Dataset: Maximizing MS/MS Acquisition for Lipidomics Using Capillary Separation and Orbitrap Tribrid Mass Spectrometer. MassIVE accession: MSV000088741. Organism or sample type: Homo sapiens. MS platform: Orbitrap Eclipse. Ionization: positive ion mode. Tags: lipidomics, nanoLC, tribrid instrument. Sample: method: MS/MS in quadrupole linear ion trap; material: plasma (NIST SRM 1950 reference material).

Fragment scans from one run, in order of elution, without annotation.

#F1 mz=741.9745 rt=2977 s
mz_array = np.array([102.0740,354.6901,398.7770,410.7771,425.6820,452.8030,453.1430,467.7780,481.8070,492.7090,494.7120,495.1880,509.7640,536.8130,576.9711,618.6870,619.0161,699.9610])
intensity_array = np.array([23,26,24,66,27,40,22,44,35,15,38,29,57,100,15,41,74,23])

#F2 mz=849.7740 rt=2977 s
mz_array = np.array([81.0861,85.0930,94.9980,184.0060,265.2471,548.6160,549.4410,549.8450,550.6411,552.2980,552.6570,575.5790,576.4710,576.8101,577.5621,578.3380,578.6850,604.5630])
intensity_array = np.array([13,15,18,25,14,19,61,13,86,13,43,60,100,45,18,30,72,25])

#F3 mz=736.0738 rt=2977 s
mz_array = np.array([74.0280,102.1320,383.7340,440.7661,470.7980,482.6511,509.8000,512.8331,524.8560,552.0340,584.2030,618.2711,657.8510])
intensity_array = np.array([13,100,5,7,4,5,14,6,8,21,15,8,7])

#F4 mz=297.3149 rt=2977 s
mz_array = np.array([54.9470,57.0311,69.0530,71.0270,73.0031,80.9611,83.0920,85.0260,91.0120,97.0211,123.1081,133.1100,224.9940,225.8820,227.0540,228.8920,281.0110,282.8871])
intensity_array = np.array([31,27,17,12,28,21,11,8,18,16,8,7,44,11,100,14,9,9])

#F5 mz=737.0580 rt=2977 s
mz_array = np.array([74.0080,88.1210,102.0571,102.9391,356.7790,384.9071,426.8990,468.8280,469.1420,510.8481,525.7401,526.0930,552.8801,584.8701,586.1561,597.2130,658.8480,686.6931])
intensity_array = np.array([13,25,100,14,25,25,22,23,13,40,12,17,74,38,13,9,14,12])

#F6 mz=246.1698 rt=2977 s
mz_array = np.array([54.9060,68.9930,70.0871,73.0821,82.9620,87.0840,97.0600,99.0000,115.1240,128.9271,132.0731,151.0690,162.0590,164.0640,229.1700])
intensity_array = np.array([17,72,4,8,10,5,14,8,100,4,6,4,9,7,7])

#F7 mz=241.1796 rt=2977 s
mz_array = np.array([54.9380,57.0031,68.9740,71.0640,73.0540,83.0771,85.0581,95.0330,97.1360,102.1091,105.0470,109.0251,111.0720,114.0531,181.0990,199.1211,213.1891,223.0560])
intensity_array = np.array([34,71,54,22,20,46,23,39,41,56,22,24,25,26,22,18,19,100])

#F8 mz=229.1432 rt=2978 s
mz_array = np.array([54.9751,66.9940,68.9940,72.9311,83.0670,88.0910,95.1130,97.0770,100.0991,105.0600,108.1050,113.0770,114.0551,115.0520,123.1061,150.8780,183.1240])
intensity_array = np.array([10,5,18,5,8,9,7,4,100,6,9,4,13,13,5,12,5])

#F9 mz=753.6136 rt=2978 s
mz_array = np.array([184.0130,184.9680,186.0500,570.5651])
intensity_array = np.array([100,25,10,6])

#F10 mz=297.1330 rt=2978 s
mz_array = np.array([54.9491,56.9750,69.0470,70.9521,72.9780,81.0881,83.0081,84.9830,91.1050,93.0181,97.0980,120.9750,225.1010,225.9830,226.9940,229.0051,281.1830,283.0790])
intensity_array = np.array([19,25,12,10,14,13,9,8,34,8,10,7,40,12,100,20,9,26])

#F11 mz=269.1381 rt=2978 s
mz_array = np.array([56.0020,57.0470,71.0530,82.9211,87.9260,88.9990,99.0160,100.0890,102.9531,123.1401,142.1400,158.0900,163.9060,170.1090,200.1371,210.0310,227.8600,228.1970])
intensity_array = np.array([14,43,39,6,16,6,100,61,7,6,11,55,6,6,11,7,10,7])

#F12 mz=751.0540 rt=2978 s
mz_array = np.array([88.1221,102.0070,123.0551,398.1851,414.1250,456.8390,468.8990,490.2100,551.1040,621.7150,630.7621,644.3340])
intensity_array = np.array([100,39,4,6,4,5,5,5,4,6,5,4])

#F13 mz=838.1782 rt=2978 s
mz_array = np.array([184.0640,355.7830,441.6560,442.7371,454.9590,468.7780,487.0311,497.5250,510.7420,526.0110,526.8420,536.5890,551.9310,552.9100,585.0180,604.4211,803.6120,820.3530])
intensity_array = np.array([100,11,15,10,10,27,10,17,17,34,10,10,17,75,35,10,10,29])

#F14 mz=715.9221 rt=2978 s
mz_array = np.array([356.8321,384.8240,398.8831,426.7970,441.7070,468.8090,481.8351,483.5751,483.9651,510.8971,514.7560,521.8500,536.9970,542.9240,564.9180,578.9850,592.0630,605.9681])
intensity_array = np.array([36,99,14,81,52,100,19,19,29,100,36,15,23,52,16,57,20,50])

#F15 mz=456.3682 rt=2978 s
mz_array = np.array([59.0101,71.0860,73.9960,88.0770,102.0601,243.2490,306.0530,356.4000,358.7771,400.4910])
intensity_array = np.array([4,6,16,10,100,7,5,4,5,5])

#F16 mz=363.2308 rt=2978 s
mz_array = np.array([56.9000,102.1320,149.0630,194.9280,250.8080,251.2060,345.1931])
intensity_array = np.array([35,100,81,4,12,11,5])

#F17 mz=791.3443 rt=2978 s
mz_array = np.array([85.9910,121.1070,122.9980,183.9791,224.9581,264.3230,315.2550,315.6771,455.0620,495.3120,507.4931,521.6850,549.0930,580.8461,733.4330,742.4750,775.3320,775.7080])
intensity_array = np.array([5,4,5,100,6,11,88,6,10,4,5,5,9,8,8,8,23,7])

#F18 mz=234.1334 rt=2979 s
mz_array = np.array([56.9600,95.0741,118.1140,123.0700,161.0540,179.0611,217.1560])
intensity_array = np.array([99,6,5,5,4,100,5])

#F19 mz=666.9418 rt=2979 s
mz_array = np.array([109.0980,135.1280,147.0660,149.1041,161.0350,175.1181,203.1850,215.1210,243.1030,369.3751,458.8061,500.7711,516.0910,542.7001,543.0421,624.8210])
intensity_array = np.array([4,5,12,4,11,6,4,5,5,100,6,6,5,6,4,7])

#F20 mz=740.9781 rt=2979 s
mz_array = np.array([184.0621,193.2271,396.8430,409.6560,451.9250,492.9881,493.8520,508.7760,509.2440,522.8391,523.2220,535.9870,616.8040,617.9090,618.9110,647.5010,682.9700,735.9360])
intensity_array = np.array([100,18,19,22,46,27,31,19,23,33,42,58,27,66,18,19,22,18])

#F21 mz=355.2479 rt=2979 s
mz_array = np.array([56.9690,70.9330,73.0011,83.0700,91.0930,221.1140,249.2230,267.1640,268.9970,277.2110,284.9701])
intensity_array = np.array([15,4,73,5,65,7,14,10,17,8,100])

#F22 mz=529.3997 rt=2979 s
mz_array = np.array([59.9730,86.0840,88.0410,103.0770,104.1001,184.0360,511.2780])
intensity_array = np.array([7,5,5,51,94,100,24])

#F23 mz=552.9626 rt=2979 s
mz_array = np.array([239.0530,356.8500,383.6970,384.7721,426.8051,468.8510,510.9680])
intensity_array = np.array([5,27,5,100,75,48,19])

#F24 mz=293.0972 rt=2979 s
mz_array = np.array([56.9450,58.9380,69.0040,81.0580,95.0690,97.1091,100.9861,108.9560,121.1541,122.9800,139.0221,148.9500,173.1830,196.9731,208.9661,219.0350,236.9430,265.1400])
intensity_array = np.array([15,13,6,8,6,6,100,5,5,75,5,21,5,11,5,7,6,5])

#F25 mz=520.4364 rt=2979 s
mz_array = np.array([84.9721,88.0090,102.1160,183.9940,264.2450,502.5690])
intensity_array = np.array([5,22,100,36,10,6])

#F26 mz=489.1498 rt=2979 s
mz_array = np.array([74.0250,105.0061,122.9891,166.9620,184.0371,326.7850,328.0310,355.1301,360.7230,377.2650,383.0570,400.9330,405.1960,411.1160,418.8501,419.3390,433.0461,446.9961])
intensity_array = np.array([37,100,50,11,8,8,8,10,8,10,15,69,11,77,48,10,9,9])

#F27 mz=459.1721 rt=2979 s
mz_array = np.array([72.9880,102.1120,149.0630,150.0120,158.9560,166.9311,168.0740,221.1260,222.1650,225.0430,226.0110,239.0690,240.1110,281.9791,299.0310,299.8750,300.2371,370.3880])
intensity_array = np.array([31,23,100,33,23,83,36,40,45,95,48,81,54,33,39,58,28,19])

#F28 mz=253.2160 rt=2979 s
mz_array = np.array([56.9480,58.9640,68.9161,81.0580,84.9830,94.9441,97.1290,98.9710,107.0340,109.0711,122.9930,133.0930,137.1160,140.9210,179.1140,197.0840,225.1170,235.0500])
intensity_array = np.array([74,17,22,22,18,25,15,100,21,27,37,15,21,53,32,93,26,18])

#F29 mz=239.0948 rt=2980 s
mz_array = np.array([56.9780,69.0571,72.9770,80.9881,88.9781,91.0130,92.0601,102.1121,103.1130,106.9070,110.1041,111.0231,137.0450,149.9940,158.0610,184.0381,211.9090,221.9991])
intensity_array = np.array([19,16,10,13,13,45,16,20,23,9,12,9,10,14,11,10,20,100])

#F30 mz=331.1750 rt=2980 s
mz_array = np.array([54.9710,56.9031,73.0250,80.9740,82.9090,85.0671,91.0850,95.0871,98.9631,107.9240,161.0060,176.9410,200.9270,229.0650,239.0760,271.0110,313.1501,331.1780])
intensity_array = np.array([6,12,6,14,9,10,7,8,100,9,6,8,5,24,5,34,10,51])
